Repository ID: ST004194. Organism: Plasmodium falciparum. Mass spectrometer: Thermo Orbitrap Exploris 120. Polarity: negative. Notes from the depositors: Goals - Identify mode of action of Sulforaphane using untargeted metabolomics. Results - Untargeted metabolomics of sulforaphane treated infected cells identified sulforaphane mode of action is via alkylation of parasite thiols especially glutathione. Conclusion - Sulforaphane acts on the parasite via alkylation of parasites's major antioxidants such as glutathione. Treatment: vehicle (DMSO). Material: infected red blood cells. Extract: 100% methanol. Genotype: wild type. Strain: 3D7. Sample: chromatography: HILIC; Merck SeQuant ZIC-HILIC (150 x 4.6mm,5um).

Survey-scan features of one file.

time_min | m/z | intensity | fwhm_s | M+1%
5.87 | 114.936 | 1.1e6 | 8 | -
5.90 | 293.176 | 1.3e7 | 67 | 18
5.90 | 277.184 | 1.1e7 | 85 | 14
5.90 | 291.200 | 7.6e6 | 87 | 14
5.90 | 305.216 | 3.1e6 | 90 | -
5.90 | 238.108 | 9.4e5 | 53 | -
5.92 | 399.250 | 1.8e6 | 48 | 21
5.92 | 236.105 | 8.0e5 | 60 | -
5.98 | 182.989 | 2.5e6 | 8 | -
5.99 | 112.986 | 2.8e6 | 27 | -
5.99 | 114.936 | 1.6e6 | 7 | -
6.03 | 179.989 | 1.7e6 | 30 | 3
6.04 | 182.989 | 2.7e6 | 6 | -
6.04 | 760.514 | 9.8e5 | 46 | 44
6.04 | 795.559 | 8.5e5 | 16 | 27
6.06 | 848.603 | 5.0e6 | 20 | 52
6.06 | 788.545 | 3.2e6 | 39 | 51
6.06 | 786.530 | 2.8e6 | 50 | 48
6.06 | 861.550 | 1.1e6 | 63 | 50
6.07 | 810.530 | 2.0e6 | 56 | 52
6.07 | 863.566 | 1.3e6 | 72 | 59
6.07 | 847.655 | 9.9e5 | 14 | 57
6.07 | 835.534 | 9.8e5 | 61 | -
6.09 | 873.671 | 5.7e6 | 14 | 51
6.09 | 114.936 | 1.7e6 | 9 | -
6.09 | 818.556 | 1.4e6 | 21 | 53
6.09 | 836.543 | 9.7e5 | 50 | 37
6.10 | 763.561 | 6.0e6 | 13 | 43
6.10 | 112.986 | 3.3e6 | 6 | -
6.13 | 743.537 | 9.9e6 | 9 | 38
6.13 | 399.188 | 8.4e5 | 5 | -
6.15 | 729.521 | 1.4e7 | 8 | 41
6.15 | 487.306 | 1.3e7 | 6 | 25
6.15 | 757.552 | 4.0e6 | 8 | 47
6.15 | 112.986 | 3.0e6 | 4 | -
6.15 | 689.462 | 1.2e6 | 4 | 29
6.15 | 745.513 | 8.6e5 | 5 | 39
6.15 | 185.576 | 8.2e5 | 3 | -
6.16 | 451.329 | 1.9e8 | 5 | 26
6.16 | 513.329 | 6.6e7 | 5 | 22
6.16 | 385.234 | 6.6e7 | 4 | 20
6.16 | 181.992 | 5.1e7 | 4 | 6
6.16 | 185.075 | 2.1e7 | 4 | -
6.16 | 634.328 | 2.1e7 | 4 | 34
6.16 | 192.083 | 1.5e7 | 4 | 13
6.16 | 237.125 | 9.0e6 | 5 | 10
6.16 | 391.285 | 7.6e6 | 5 | 22
6.16 | 611.403 | 5.2e6 | 4 | 39
6.16 | 242.176 | 3.7e6 | 5 | 14
6.16 | 75.278 | 3.5e6 | 3 | -
6.16 | 371.157 | 3.4e6 | 5 | 13
6.16 | 199.090 | 3.2e6 | 5 | 16
6.16 | 615.240 | 2.8e6 | 5 | 22
6.16 | 186.073 | 1.6e6 | 4 | -
6.16 | 837.571 | 1.5e6 | 4 | -
6.16 | 556.325 | 1.2e6 | 5 | -
6.16 | 162.903 | 1.1e6 | 5 | -
6.16 | 193.080 | 1.1e6 | 4 | -
6.16 | 154.087 | 1.1e6 | 4 | -
6.16 | 623.349 | 1.0e6 | 3 | -
6.16 | 411.243 | 9.5e5 | 4 | -
6.16 | 713.474 | 9.4e5 | 34 | 41
6.16 | 227.092 | 9.1e5 | 5 | -
6.16 | 275.186 | 9.0e5 | 5 | -
6.16 | 164.900 | 7.9e5 | 5 | -
6.16 | 582.341 | 7.8e5 | 6 | 36
6.18 | 225.161 | 1.0e8 | 5 | 13
6.18 | 677.497 | 8.0e7 | 5 | 40
6.18 | 739.498 | 4.9e7 | 5 | 41
6.18 | 178.067 | 2.3e7 | 4 | 12
6.18 | 357.141 | 3.3e6 | 5 | -
6.18 | 527.345 | 2.9e6 | 4 | 27
6.18 | 517.319 | 2.4e6 | 5 | 62
6.18 | 82.167 | 2.4e6 | 5 | -
6.18 | 115.076 | 2.2e6 | 4 | -
6.18 | 599.321 | 2.2e6 | 4 | 33
6.18 | 452.279 | 2.2e6 | 4 | 22
6.18 | 753.514 | 2.1e6 | 4 | 44
6.18 | 179.065 | 2.0e6 | 4 | -
6.18 | 522.284 | 1.8e6 | 5 | 30
6.18 | 524.327 | 1.8e6 | 3 | 64
6.18 | 478.294 | 1.6e6 | 5 | 28
6.18 | 101.061 | 1.6e6 | 5 | -
6.18 | 860.496 | 1.5e6 | 4 | -
6.18 | 480.310 | 1.5e6 | 5 | 29
6.18 | 75.390 | 1.4e6 | 5 | -
6.18 | 371.059 | 1.4e6 | 4 | -
6.18 | 597.305 | 1.2e6 | 4 | 37
6.18 | 171.066 | 1.2e6 | 4 | -
6.18 | 187.061 | 1.1e6 | 4 | -
6.18 | 404.235 | 9.6e5 | 4 | -
6.18 | 214.145 | 9.6e5 | 4 | -
6.18 | 228.160 | 8.9e5 | 4 | -
6.18 | 531.335 | 8.8e5 | 4 | 75
6.18 | 82.279 | 8.5e5 | 5 | -
6.19 | 353.049 | 3.2e7 | 4 | 18
6.19 | 528.268 | 1.2e7 | 5 | 24
6.19 | 474.236 | 9.1e6 | 4 | 24
6.19 | 805.386 | 8.5e6 | 4 | 48
6.19 | 133.087 | 6.0e6 | 4 | -
6.19 | 121.029 | 3.4e6 | 4 | -
6.19 | 524.300 | 3.4e6 | 4 | 20
6.19 | 597.387 | 1.7e6 | 4 | 36
6.19 | 1031.553 | 1.5e6 | 4 | 60
6.19 | 298.190 | 1.3e6 | 4 | -
6.19 | 667.423 | 8.5e5 | 4 | 86
6.21 | 75.009 | 1.3e7 | 5 | 2
6.21 | 514.324 | 6.3e6 | 105 | 26
6.21 | 138.056 | 2.1e6 | 5 | -
6.21 | 501.665 | 8.8e5 | 4 | -
6.42 | 75.009 | 7.0e6 | 6 | -
6.53 | 91.022 | 1.6e6 | 37 | -
6.53 | 308.125 | 1.1e6 | 20 | 18
6.57 | 75.009 | 4.3e6 | 13 | -
6.59 | 217.119 | 1.0e6 | 37 | -
6.97 | 200.002 | 9.9e5 | 5 | -
6.98 | 87.009 | 9.2e5 | 16 | -
7.07 | 200.002 | 1.5e6 | 11 | 8
7.07 | 94.981 | 1.3e6 | 59 | -
7.07 | 652.339 | 1.1e6 | 15 | 37
7.26 | 166.054 | 1.5e6 | 89 | -
7.27 | 237.091 | 3.0e6 | 5 | -
7.29 | 371.219 | 3.8e6 | 24 | 19
7.50 | 916.599 | 1.4e6 | 46 | -
7.50 | 89.024 | 1.1e6 | 65 | -
7.50 | 609.318 | 8.6e5 | 43 | 34
7.55 | 128.035 | 1.1e6 | 6 | -
7.56 | 267.066 | 2.2e6 | 16 | 9
7.68 | 91.022 | 1.3e6 | 11 | -
7.71 | 251.071 | 1.2e6 | 15 | 10
7.71 | 76.604 | 8.3e5 | 24 | -
7.76 | 164.072 | 1.4e6 | 5 | -
7.77 | 653.282 | 3.7e6 | 17 | 29
7.77 | 415.183 | 3.4e6 | 17 | 18
7.79 | 128.035 | 4.4e6 | 11 | -
7.82 | 164.072 | 1.9e6 | 9 | 11
7.83 | 689.428 | 1.8e7 | 74 | 36
7.83 | 76.604 | 8.9e5 | 12 | -
7.83 | 497.172 | 8.9e5 | 39 | -
7.85 | 89.024 | 2.8e7 | 5 | -
7.86 | 89.024 | 3.0e7 | 5 | -
7.91 | 91.022 | 1.6e6 | 40 | -
7.92 | 135.031 | 8.7e5 | 4 | -
7.95 | 89.024 | 5.3e7 | 6 | 3
7.95 | 535.291 | 1.0e6 | 15 | -
7.98 | 135.031 | 1.9e6 | 5 | 6
8.02 | 128.035 | 1.2e7 | 13 | -
8.02 | 485.192 | 1.9e6 | 17 | 19
8.03 | 89.024 | 5.3e7 | 5 | -
8.03 | 187.042 | 2.0e6 | 14 | -
8.06 | 89.024 | 4.3e7 | 5 | -
8.17 | 128.035 | 2.6e7 | 16 | 5
8.26 | 237.091 | 3.5e8 | 24 | 8
8.27 | 475.190 | 5.2e7 | 26 | 18
8.29 | 237.098 | 2.6e6 | 20 | -
8.29 | 299.092 | 8.4e5 | 25 | -
8.30 | 239.087 | 1.5e7 | 24 | 8
8.30 | 130.087 | 6.2e6 | 14 | 6
8.30 | 237.099 | 2.8e6 | 20 | -
8.30 | 713.289 | 1.9e6 | 32 | -
8.30 | 237.101 | 1.1e6 | 18 | -
8.32 | 951.388 | 1.5e6 | 31 | 35
8.32 | 238.089 | 1.2e6 | 28 | -
8.46 | 237.085 | 9.3e5 | 6 | -
8.47 | 94.981 | 1.3e6 | 56 | -
8.49 | 89.024 | 5.2e6 | 4 | -
8.52 | 89.024 | 4.9e6 | 6 | -
8.53 | 76.604 | 7.8e5 | 8 | -
8.55 | 94.981 | 1.5e6 | 4 | -
8.55 | 497.172 | 1.0e6 | 11 | 17
8.58 | 146.046 | 4.1e6 | 15 | 5
8.58 | 620.272 | 2.2e6 | 10 | 25
8.58 | 448.179 | 1.6e6 | 12 | 15
8.59 | 915.596 | 2.9e6 | 15 | 49
8.59 | 94.981 | 1.6e6 | 7 | -
8.64 | 382.173 | 3.7e6 | 14 | 17
8.67 | 225.161 | 4.1e6 | 104 | -
8.67 | 291.200 | 1.1e6 | 108 | -
8.68 | 488.309 | 8.5e5 | 26 | -
8.76 | 489.303 | 1.1e6 | 25 | -
8.78 | 277.184 | 1.7e6 | 104 | -
8.78 | 757.552 | 9.1e5 | 25 | 44
8.81 | 487.306 | 3.4e6 | 25 | -
8.82 | 89.024 | 3.4e6 | 7 | -
8.82 | 171.066 | 2.6e6 | 16 | 7
8.82 | 623.403 | 9.2e5 | 16 | 37
8.84 | 729.521 | 3.6e6 | 26 | 43
8.85 | 743.537 | 2.3e6 | 26 | 43
8.85 | 166.054 | 1.8e6 | 79 | -
8.85 | 371.219 | 1.7e6 | 103 | 20
8.91 | 569.265 | 9.0e5 | 14 | 32
8.93 | 91.022 | 1.4e6 | 19 | -
8.94 | 185.093 | 2.1e6 | 16 | 8
8.97 | 332.146 | 1.8e6 | 18 | 13
9.05 | 215.104 | 1.4e6 | 20 | 9
9.07 | 577.328 | 1.0e6 | 19 | -
9.08 | 203.082 | 1.6e6 | 16 | 7
9.10 | 91.022 | 1.5e6 | 5 | -
9.11 | 740.493 | 5.1e6 | 29 | -
9.13 | 514.324 | 3.3e7 | 32 | 27
